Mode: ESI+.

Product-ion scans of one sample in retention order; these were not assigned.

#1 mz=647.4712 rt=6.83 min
89.059:12
133.086:15
177.111:27
271.261:9
283.268:8
643.417:16
643.913:254
643.984:14
644.415:139
644.531:9
644.916:52
645.448:25
647.470:999

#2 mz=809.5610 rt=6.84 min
89.058:6
805.524:12
805.602:9
806.525:5
806.616:7
807.541:12
809.559:999

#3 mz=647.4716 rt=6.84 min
89.060:26
133.087:29
177.110:10
227.237:7
283.263:19
643.421:19
643.916:203
644.417:113
644.918:37
645.416:10
645.466:15
647.470:999

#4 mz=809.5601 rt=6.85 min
805.607:18
806.597:6
807.547:5
809.560:999

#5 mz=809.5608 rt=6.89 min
805.515:10
805.614:8
806.522:5
806.620:5
807.453:6
807.501:8
807.545:9
809.560:999

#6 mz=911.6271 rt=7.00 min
133.085:7
907.598:65
907.677:18
908.600:42
908.679:6
909.605:19
911.627:999

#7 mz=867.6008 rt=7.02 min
133.086:6
184.075:5
863.571:47
863.648:14
864.572:44
864.649:7
865.586:17
865.666:7
867.602:999

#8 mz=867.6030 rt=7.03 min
863.570:44
863.640:15
864.576:40
864.638:10
865.578:17
867.601:999

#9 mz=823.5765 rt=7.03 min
819.543:34
819.616:14
820.544:28
821.551:19
823.575:999

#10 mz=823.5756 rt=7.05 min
819.542:27
819.622:10
820.496:7
820.553:27
820.631:7
821.562:11
823.575:999

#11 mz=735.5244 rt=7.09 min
731.501:10
732.498:11
732.573:7
733.495:13
735.524:999

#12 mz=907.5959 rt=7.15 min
85.104:6
89.060:25
133.085:9
285.272:5
309.285:17
310.278:14
845.614:10
903.634:8
904.551:8
904.622:7
904.665:5
905.553:6
907.595:999

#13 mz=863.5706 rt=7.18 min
89.059:19
103.078:5
117.088:6
127.148:5
131.110:6
133.084:17
177.109:8
221.136:10
271.266:9
309.283:18
325.271:5
842.614:5
859.566:6
859.614:9
860.620:9
860.660:5
861.545:12
861.622:10
863.570:999

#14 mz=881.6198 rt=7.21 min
89.059:6
184.074:5
215.131:5
283.263:7
309.279:17
327.201:5
877.561:33
877.658:8
878.465:7
878.560:20
878.660:9
879.566:16
881.616:999

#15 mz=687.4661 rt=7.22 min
85.100:9
86.104:11
89.059:32
131.102:11
133.085:38
159.122:10
177.111:10
201.114:9
221.148:8
241.110:9
266.185:7
271.260:8
283.261:8
285.285:7
307.256:13
309.280:37
310.281:21
311.292:13
329.303:10
405.203:17
407.286:10
429.291:9
470.797:7
497.345:12
499.375:11
522.309:8
528.418:10
625.487:17
653.525:7
669.504:17
683.434:7
683.957:8
684.413:22
684.935:15
685.423:31
687.466:999

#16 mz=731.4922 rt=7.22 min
83.087:10
87.043:7
89.059:17
99.116:9
117.096:6
133.065:7
133.087:9
151.118:8
177.109:12
213.222:8
215.120:7
221.097:6
233.074:8
285.173:6
285.275:11
299.158:7
301.275:7
309.277:12
310.286:11
363.187:7
415.269:9
429.274:6
467.392:10
669.513:10
713.537:8
727.506:7
727.988:8
728.433:19
728.522:9
728.939:19
729.010:11
729.392:10
729.458:21
729.947:10
731.491:999

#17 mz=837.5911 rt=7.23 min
81.068:6
184.072:7
215.122:6
309.279:12
775.521:5
833.463:8
833.525:22
833.634:12
834.009:7
834.520:18
834.633:9
835.029:5
835.560:18
837.590:999

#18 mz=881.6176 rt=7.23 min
89.055:5
215.131:7
283.264:6
309.281:25
310.278:6
823.571:5
877.546:18
877.660:15
878.495:8
878.564:13
878.666:9
879.549:13
879.601:15
881.616:999

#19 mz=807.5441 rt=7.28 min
184.071:6
283.264:10
284.267:14
309.281:5
551.308:5
803.531:8
803.590:17
804.515:16
804.580:6
805.013:10
805.519:15
807.545:999

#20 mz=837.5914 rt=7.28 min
89.060:10
215.133:8
229.148:5
307.269:6
309.279:11
310.281:5
833.462:10
833.525:13
833.649:13
834.037:10
834.531:10
834.635:9
834.983:6
835.525:16
835.568:20
837.591:999

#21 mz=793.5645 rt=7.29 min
89.060:9
184.074:6
283.272:7
309.278:9
789.448:6
789.489:9
789.603:6
789.665:6
790.000:8
790.450:8
790.500:7
791.496:19
791.561:12
793.564:999

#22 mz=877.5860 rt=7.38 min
85.101:5
89.060:15
133.087:9
141.162:5
177.117:7
272.265:6
285.280:6
309.279:18
310.286:10
311.290:6
517.326:5
595.321:15
873.539:5
873.594:8
873.638:11
874.635:11
875.525:8
875.574:8
875.624:10
877.585:999

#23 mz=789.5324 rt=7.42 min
309.281:13
310.280:8
507.272:10
785.586:13
786.580:10
787.503:8
789.532:999

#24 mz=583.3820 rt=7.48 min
89.060:33
102.070:15
111.070:9
117.086:9
133.085:54
155.100:6
168.108:8
177.110:26
187.141:7
191.123:7
213.136:6
221.140:6
232.128:14
261.129:8
275.115:10
283.262:26
309.283:13
311.297:82
312.296:35
315.173:7
319.136:69
485.354:8
525.373:25
526.372:11
545.400:10
558.015:15
565.443:7
580.350:10
581.385:16
583.383:999

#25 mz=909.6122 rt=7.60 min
309.278:16
311.294:9
312.293:7
437.325:8
625.337:10
905.573:10
905.655:10
906.652:11
907.581:13
907.664:8
908.083:6
909.612:999

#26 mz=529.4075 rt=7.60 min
89.062:8
155.103:7
177.109:6
309.281:7
311.293:17
525.375:11
526.377:126
527.311:6
527.379:43
529.407:999

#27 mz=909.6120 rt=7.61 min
89.059:5
215.128:12
309.280:8
311.293:19
437.329:7
625.335:12
905.080:6
905.555:10
905.613:9
905.664:9
906.572:8
906.654:9
907.061:6
907.578:20
908.072:8
909.611:999

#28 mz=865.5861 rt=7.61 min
133.090:6
199.133:6
309.278:20
311.298:5
312.299:12
437.333:6
581.312:8
861.585:14
862.542:6
862.587:8
862.639:9
863.556:44
864.049:29
865.586:999

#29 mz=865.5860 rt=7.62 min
215.126:7
309.273:9
311.292:8
312.295:11
313.298:5
437.320:6
495.373:6
581.317:9
861.562:9
861.630:5
862.538:17
862.646:6
863.559:29
864.048:20
865.587:999

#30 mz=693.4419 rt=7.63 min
89.060:64
113.098:14
131.105:16
133.083:29
139.076:21
175.093:13
177.115:43
185.136:13
199.131:13
215.128:16
222.130:13
283.269:29
289.155:13
309.280:43
311.291:125
312.294:36
315.286:13
329.301:22
377.218:14
381.264:14
589.395:19
605.748:12
660.949:12
689.488:130
689.921:38
690.488:363
690.886:14
690.927:42
690.971:89
691.481:109
693.440:999

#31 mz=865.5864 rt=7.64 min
133.087:9
187.135:9
199.133:5
298.191:6
309.279:20
311.292:15
312.294:10
405.253:6
437.324:11
581.316:10
861.526:9
861.565:11
861.621:5
862.557:19
862.994:7
863.058:10
863.553:26
864.053:22
865.586:999

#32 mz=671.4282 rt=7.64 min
89.058:16
119.068:12
133.086:29
145.100:17
177.113:38
184.062:15
188.105:24
199.131:19
210.117:13
221.139:12
228.131:12
265.164:12
283.260:20
284.268:14
285.019:14
298.285:16
309.182:13
309.279:42
311.296:182
312.298:79
427.358:12
437.350:11
441.280:14
463.361:14
481.351:15
660.433:29
667.516:13
667.904:24
668.421:38
668.482:31
668.950:99
669.440:75
671.427:999

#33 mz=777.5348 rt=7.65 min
83.085:7
89.060:11
121.072:7
121.099:6
133.078:9
153.099:6
171.102:6
175.126:6
177.118:6
184.072:9
197.120:7
199.137:13
203.182:11
215.124:10
275.155:6
283.259:5
309.282:27
310.296:8
311.292:20
321.242:6
493.268:8
518.306:5
596.521:7
766.989:6
773.482:10
773.544:15
773.598:10
773.972:8
773.988:9
774.139:6
774.483:25
774.539:16
774.970:16
775.496:171
775.999:96
777.533:999

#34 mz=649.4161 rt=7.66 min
85.101:17
87.045:15
89.058:31
99.081:17
108.086:31
117.091:53
133.086:33
175.132:38
179.112:16
185.118:15
199.124:17
233.174:17
241.143:16
265.164:19
283.264:27
309.279:60
311.295:176
312.302:39
313.304:14
343.242:15
343.276:16
500.302:14
638.421:29
645.123:19
645.451:65
645.895:35
646.459:356
646.929:71
647.457:130
647.540:14
647.905:34
649.414:999

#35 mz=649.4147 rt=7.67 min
89.060:30
108.083:15
175.129:32
183.216:19
199.124:24
233.175:23
259.183:14
271.261:14
276.149:25
283.265:14
309.271:32
311.294:228
312.297:43
329.308:24
409.281:34
427.361:16
443.345:17
561.375:19
613.391:15
616.406:15
628.924:17
639.712:16
643.083:19
645.461:156
645.902:54
646.462:438
646.935:57
647.020:15
647.460:193
647.905:27
649.414:999

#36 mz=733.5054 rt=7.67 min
83.086:9
89.058:16
133.090:15
177.110:9
199.132:19
215.125:24
221.152:7
223.170:11
271.158:9
277.158:7
283.259:11
291.226:6
309.280:71
310.282:10
311.291:25
339.185:8
347.207:6
364.214:6
427.347:9
435.254:6
449.237:14
450.254:7
556.388:8
650.438:7
716.683:6
729.442:10
729.793:21
729.956:17
730.127:22
730.469:34
730.544:10
730.973:13
731.472:110
731.776:7
731.974:93
733.508:999

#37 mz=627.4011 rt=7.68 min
89.060:32
134.095:15
145.082:19
171.101:19
177.114:23
185.127:14
189.112:14
199.130:18
203.176:14
210.114:21
227.120:14
239.172:16
243.176:15
309.276:21
311.291:125
312.299:70
373.198:31
379.338:19
425.350:17
425.376:15
439.356:66
455.368:15
478.992:14
483.372:21
560.020:22
616.911:17
623.907:28
624.032:104
624.386:50
624.455:30
624.928:77
625.041:21
625.402:40
625.436:55
625.895:21
627.401:999

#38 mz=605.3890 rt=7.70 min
85.101:20
89.060:54
111.058:16
133.088:28
137.103:14
155.103:22
166.089:17
177.115:18
199.133:13
201.159:18
210.117:25
215.128:15
227.238:17
283.263:48
309.293:29
311.294:243
312.296:39
441.289:13
589.366:15
591.361:15
601.007:14
601.424:54
601.472:25
601.876:25
602.433:441
602.910:59
603.395:82
603.440:138
605.389:999

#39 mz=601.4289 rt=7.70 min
87.041:9
89.059:9
121.104:15
134.090:10
177.110:18
191.150:11
199.133:19
210.118:17
217.122:10
221.114:11
229.139:10
241.157:10
309.277:27
310.242:10
310.281:9
310.312:9
311.296:97
312.300:15
342.245:10
353.255:11
358.344:10
407.330:11
411.321:12
425.337:20
437.370:10
499.339:9
594.891:12
598.400:105
598.899:54
599.419:49
599.482:14
599.908:18
601.431:999

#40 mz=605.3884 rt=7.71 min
97.103:54
125.100:26
133.083:48
140.943:26
141.057:26
165.132:28
177.112:49
185.128:28
213.227:28
215.121:48
221.135:28
227.240:41
237.164:27
254.138:32
271.270:37
309.280:28
311.259:29
311.295:326
312.293:68
315.175:28
421.248:29
424.331:26
425.339:50
430.256:28
451.237:41
468.375:31
571.384:36
583.860:26
590.881:29
601.422:51
601.468:50
601.878:56
602.432:302
603.385:47
603.450:106
605.390:999
